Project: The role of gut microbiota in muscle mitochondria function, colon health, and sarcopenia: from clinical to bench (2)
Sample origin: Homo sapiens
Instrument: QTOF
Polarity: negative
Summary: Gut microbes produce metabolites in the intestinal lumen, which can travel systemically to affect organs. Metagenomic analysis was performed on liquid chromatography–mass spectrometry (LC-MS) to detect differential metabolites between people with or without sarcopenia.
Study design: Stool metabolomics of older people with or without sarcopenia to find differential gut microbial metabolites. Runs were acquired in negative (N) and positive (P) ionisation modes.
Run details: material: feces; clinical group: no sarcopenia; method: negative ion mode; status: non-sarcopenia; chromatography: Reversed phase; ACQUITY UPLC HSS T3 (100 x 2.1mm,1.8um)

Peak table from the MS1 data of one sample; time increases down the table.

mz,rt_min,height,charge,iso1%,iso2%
386.877,2.79,4.6e2,-,-,-
401.903,2.79,3.9e2,-,-,-
323.925,2.79,3.3e2,-,-,-
344.988,2.79,3.3e2,-,-,-
343.198,2.80,2.8e2,-,-,-
315.144,2.80,2.3e2,-,-,-
279.019,2.81,3.9e2,-,-,-
187.862,2.82,6.7e2,-,-,-
165.020,2.83,4.7e2,-,-,-
487.253,2.83,3.7e2,-,-,-
220.847,2.83,3.1e2,-,-,-
145.051,2.83,5.1e2,-,-,-
167.882,2.83,2.6e2,-,-,-
186.856,2.84,4.0e2,-,-,-
138.057,2.84,3.9e2,-,-,-
223.847,2.85,8.6e2,-,-,-
259.119,2.85,5.2e2,-,-,-
253.108,2.85,4.4e2,-,-,-
194.956,2.85,3.5e2,-,-,-
245.094,2.85,3.4e2,-,-,-
187.098,2.86,5.4e2,-,-,-
167.908,2.86,3.1e2,-,-,-
185.875,2.87,3.9e2,-,-,-
130.943,2.87,3.5e2,-,-,-
186.883,2.87,3.3e2,-,-,-
201.025,2.87,3.2e2,-,-,-
119.037,2.89,3.6e2,-,-,-
261.007,2.89,3.5e2,-,-,-
214.880,2.89,3.4e2,-,-,-
255.936,2.89,3.1e2,-,-,-
245.895,2.91,3.5e2,-,-,-
514.892,2.91,3.1e2,-,-,-
115.041,2.92,3.1e2,-,-,-
243.917,2.92,2.7e2,-,-,-
181.839,2.93,4.3e2,-,-,-
215.083,2.93,7.3e2,-,-,-
411.082,2.95,8.5e2,-,-,-
222.040,2.95,6.3e2,-,-,-
325.994,2.95,5.6e2,-,-,-
134.061,2.95,5.0e2,-,-,-
304.014,2.95,4.2e2,-,-,-
269.041,2.95,4.1e2,-,-,-
344.180,2.95,3.4e2,-,-,-
147.033,2.96,8.1e2,-,-,-
188.036,2.96,6.6e2,-,-,-
145.862,2.96,4.6e2,-,-,-
261.124,2.96,3.1e2,-,-,-
268.954,2.96,2.8e2,-,-,-
267.025,2.97,4.3e2,-,-,-
983.989,2.97,4.0e2,-,-,-
214.880,2.98,3.0e2,-,-,-
198.907,2.99,4.5e2,-,-,-
199.762,2.99,3.7e2,-,-,-
167.071,3.00,4.7e2,-,-,-
243.171,3.00,4.4e2,-,-,-
166.866,3.00,3.6e2,-,-,-
185.875,3.01,4.3e2,-,-,-
201.113,3.01,2.9e2,-,-,-
265.085,3.03,8.1e2,-,-,-
351.975,3.03,7.5e2,-,-,-
241.041,3.03,9.4e2,-,-,-
347.917,3.03,6.7e2,-,-,-
82.071,3.03,6.4e2,-,-,-
177.091,3.03,5.9e2,-,-,-
367.171,3.03,5.6e2,-,-,-
389.948,3.03,4.6e2,-,-,-
344.045,3.03,4.2e2,-,-,-
243.037,3.03,4.0e2,-,-,-
145.061,3.04,7.7e2,-,-,-
203.092,3.04,3.9e2,-,-,-
341.070,3.04,3.9e2,-,-,-
288.108,3.04,3.7e2,-,-,-
403.934,3.04,2.8e2,-,-,-
259.118,3.05,8.8e2,-,-,-
365.139,3.05,6.7e2,-,-,-
245.012,3.05,3.0e2,-,-,-
345.886,3.06,7.8e2,-,-,-
243.124,3.06,4.2e2,-,-,-
338.892,3.06,3.8e2,-,-,-
266.028,3.06,3.0e2,-,-,-
303.899,3.07,1.0e3,-,-,-
134.037,3.07,6.5e2,-,-,-
309.908,3.07,6.4e2,-,-,-
203.032,3.07,5.7e2,-,-,-
91.056,3.07,4.8e2,-,-,-
303.917,3.07,4.6e2,-,-,-
300.999,3.07,4.6e2,-,-,-
224.940,3.07,4.5e2,-,-,-
321.909,3.07,4.0e2,-,-,-
239.008,3.07,3.7e2,-,-,-
399.886,3.07,3.5e2,-,-,-
220.024,3.08,3.7e2,-,-,-
332.933,3.08,3.0e2,-,-,-
97.961,3.08,3.6e2,-,-,-
177.019,3.09,4.7e2,-,-,-
315.875,3.11,9.1e2,-,-,-
233.892,3.11,3.9e2,-,-,-
181.938,3.11,3.2e2,-,-,-
122.036,3.11,2.7e2,-,-,-
210.900,3.12,3.3e2,-,-,-
167.909,3.13,2.5e2,-,-,-
186.856,3.14,4.0e2,-,-,-
255.088,3.16,5.2e2,-,-,-
375.130,3.17,5.2e2,-,-,-
438.126,3.17,3.7e2,-,-,-
220.061,3.18,5.4e2,-,-,-
232.975,3.18,3.8e2,-,-,-
227.904,3.18,2.9e2,-,-,-
185.875,3.19,4.1e2,-,-,-
383.206,3.20,7.0e2,-,-,-
184.884,3.20,5.3e2,-,-,-
137.025,3.20,3.4e2,-,-,-
145.862,3.21,4.9e2,-,-,-
245.012,3.22,1.0e3,-,-,-
981.016,3.22,4.0e2,-,-,-
168.887,3.23,5.1e2,-,-,-
313.071,3.23,4.7e2,-,-,-
410.035,3.24,9.1e2,-,-,-
412.032,3.24,6.3e2,-,-,-
194.956,3.25,4.2e2,-,-,-
405.119,3.25,3.9e2,-,-,-
177.845,3.26,1.0e3,-,-,-
203.093,3.27,3.6e2,-,-,-
514.892,3.27,3.0e2,-,-,-
198.907,3.28,6.2e2,-,-,-
280.236,3.28,3.7e2,-,-,-
983.989,3.28,2.9e2,-,-,-
217.108,3.30,6.9e2,-,-,-
291.989,3.30,3.6e2,-,-,-
269.103,3.31,7.1e2,-,-,-
399.122,3.31,4.2e2,-,-,-
201.025,3.31,3.1e2,-,-,-
143.991,3.31,3.0e2,-,-,-
245.895,3.32,6.1e2,-,-,-
203.886,3.32,5.9e2,-,-,-
121.923,3.32,3.4e2,-,-,-
210.900,3.32,2.9e2,-,-,-
384.934,3.33,4.5e2,-,-,-
137.025,3.34,6.7e2,-,-,-
280.118,3.34,4.6e2,-,-,-
1036.995,3.34,3.1e2,-,-,-
139.040,3.35,5.6e2,-,-,-
217.862,3.35,3.5e2,-,-,-
159.066,3.35,3.1e2,-,-,-
311.881,3.36,7.5e2,-,-,-
152.035,3.36,5.0e2,-,-,-
93.035,3.36,4.4e2,-,-,-
121.029,3.37,7.8e2,-,-,-
313.878,3.37,6.3e2,-,-,-
277.155,3.37,3.3e2,-,-,-
377.134,3.37,2.8e2,-,-,-
172.099,3.39,5.1e2,-,-,-
173.082,3.39,4.1e2,-,-,-
203.129,3.40,3.4e2,-,-,-
113.989,3.41,3.6e2,-,-,-
115.041,3.42,3.1e2,-,-,-
181.839,3.43,4.4e2,-,-,-
186.883,3.43,3.9e2,-,-,-
553.236,3.44,4.0e2,-,-,-
181.938,3.44,2.9e2,-,-,-
139.873,3.44,2.6e2,-,-,-
223.847,3.45,9.5e2,-,-,-
632.232,3.45,8.8e2,-,-,-
589.211,3.45,6.5e2,-,-,-
616.230,3.45,5.2e2,-,-,-
201.025,3.45,3.4e2,-,-,-
255.123,3.45,2.4e2,-,-,-
201.113,3.46,7.1e2,-,-,-
283.116,3.46,6.4e2,-,-,-
97.961,3.46,3.4e2,-,-,-
187.098,3.47,5.4e2,-,-,-
185.082,3.47,3.8e2,-,-,-
345.097,3.48,4.0e2,-,-,-
167.908,3.48,2.7e2,-,-,-
173.013,3.49,3.8e2,-,-,-
1036.992,3.50,3.4e2,-,-,-
127.077,3.51,3.1e2,-,-,-
309.999,3.52,9.6e2,-,-,-
275.028,3.52,7.0e2,-,-,-
172.040,3.52,5.7e2,-,-,-
352.888,3.52,5.4e2,-,-,-
288.019,3.52,4.7e2,-,-,-
255.232,3.52,3.5e2,-,-,-
248.009,3.53,7.9e2,-,-,-
128.051,3.53,7.3e2,-,-,-
232.059,3.53,7.2e2,-,-,-
116.051,3.53,7.1e2,-,-,-
350.892,3.53,7.0e2,-,-,-
118.066,3.53,5.8e2,-,-,-
272.053,3.53,5.3e2,-,-,-
290.994,3.53,4.8e2,-,-,-
287.925,3.54,6.1e2,-,-,-
271.948,3.54,4.7e2,-,-,-
263.975,3.54,3.8e2,-,-,-
256.821,3.54,2.8e2,-,-,-
285.928,3.55,1.0e3,-,-,-
245.895,3.55,4.2e2,-,-,-
455.148,3.56,5.7e2,-,-,-
217.852,3.56,3.7e2,-,-,-
363.941,3.56,3.6e2,-,-,-
